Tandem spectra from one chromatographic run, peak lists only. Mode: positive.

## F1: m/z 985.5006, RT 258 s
458.2239;10000
985.4973;8472
415.1969;4106
459.2308;1625
528.2817;1411
571.3102;732
416.2028;693
983.5869;687
854.4191;676
500.2925;617
922.0359;596
460.2466;551
427.2351;526
964.5566;488

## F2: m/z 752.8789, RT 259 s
229.1543;10000
230.1569;1647
482.2980;1538
752.8803;954
415.2173;830
639.8080;679
750.3699;638
483.2924;608
749.7098;606
263.1432;540
487.2626;533
556.3387;510
638.8447;510
664.8530;508

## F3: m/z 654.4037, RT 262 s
342.2020;10000
341.2174;6514
200.1373;5308
229.1163;4607
526.3262;3774
441.2657;3569
413.2397;3467
228.1329;2766
652.3687;2090
343.2041;1740
440.2848;1672
227.1752;1625
484.2899;1510
651.3648;1431

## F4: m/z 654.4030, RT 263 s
342.2023;10000
229.1166;7515
441.2715;5234
263.1371;2720
548.7960;2234
343.2034;1896
341.2176;1829
570.3587;1781
228.1352;1703
434.2706;1666
440.2854;1552
166.0878;1375
243.1682;1255
379.2304;1125

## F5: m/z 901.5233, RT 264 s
901.5214;10000
528.3004;5781
641.3860;5283
415.2188;4131
770.4273;2766
529.3079;1748
657.3441;1677
416.2220;1334
500.3039;1310
314.1686;1239
510.2916;1100
642.3859;1094
613.3936;931
658.3463;864

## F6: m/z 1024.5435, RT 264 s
1024.5442;10000
318.1763;467
861.6409;369
861.9114;294
520.7512;281
982.3831;281
668.4379;274
633.3532;269
728.2808;264
872.1269;262
689.2659;259
551.3135;257
1022.5710;249
710.3360;247

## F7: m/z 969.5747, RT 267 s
969.5739;10000
547.2836;6206
743.4063;3555
548.2851;3196
744.4037;2646
966.5073;1010
197.1326;908
744.4670;875
324.2216;828
967.5138;732
215.1378;720
843.1082;680
530.2680;670
745.3925;640

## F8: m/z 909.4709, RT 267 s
344.1771;10000
538.3013;5259
909.4742;5010
566.2968;3118
567.2955;2793
457.2607;2111
345.1775;2040
548.2823;1846
419.2216;1131
435.1970;974
556.2124;904
754.4270;904
459.2591;855
542.2673;817

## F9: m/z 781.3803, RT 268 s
406.1609;10000
259.0930;8530
120.0813;6021
519.2448;4209
388.1482;4019
407.1640;3726
245.1282;3181
650.2781;2864
261.1641;2817
412.2184;2729
501.2329;2366
229.1153;2223
440.2197;2041
231.0935;1780

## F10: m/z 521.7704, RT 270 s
120.0800;10000
249.1200;2449
263.1393;2290
215.1205;1997
512.7662;1864
267.1335;1752
417.2607;1416
183.1480;1361
245.1301;1304
166.0847;1245
102.0569;1184
279.1694;1180
340.1659;884
396.1898;855

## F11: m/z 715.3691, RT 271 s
229.1542;10000
132.1006;4080
640.8065;2617
712.3934;2494
429.2645;2264
430.1620;2167
576.3339;2118
641.3181;2076
431.2624;1954
430.2710;1937
684.2955;1857
549.7608;1685
263.1364;1676
431.1670;1603

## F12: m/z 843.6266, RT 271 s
843.6239;10000
839.9663;6427
840.4717;5675
229.1560;5412
539.2789;3608
784.4199;3608
841.9681;3502
841.4332;3380
120.0799;3012
358.1759;2610
415.2494;2539
790.3846;2521
838.8723;2346
536.2362;2312

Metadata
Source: Homo sapiens
MS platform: maXis
Sample: clinical group: cystic fibrosis; extract: ethyl acetate and methanol; material: sputum; method: Bruker maXis Impact II, C18 reversed-phase LC-MS/MS
Study: Longitudinal CF Sputum Samples
Tags: Cystic Fibrosis
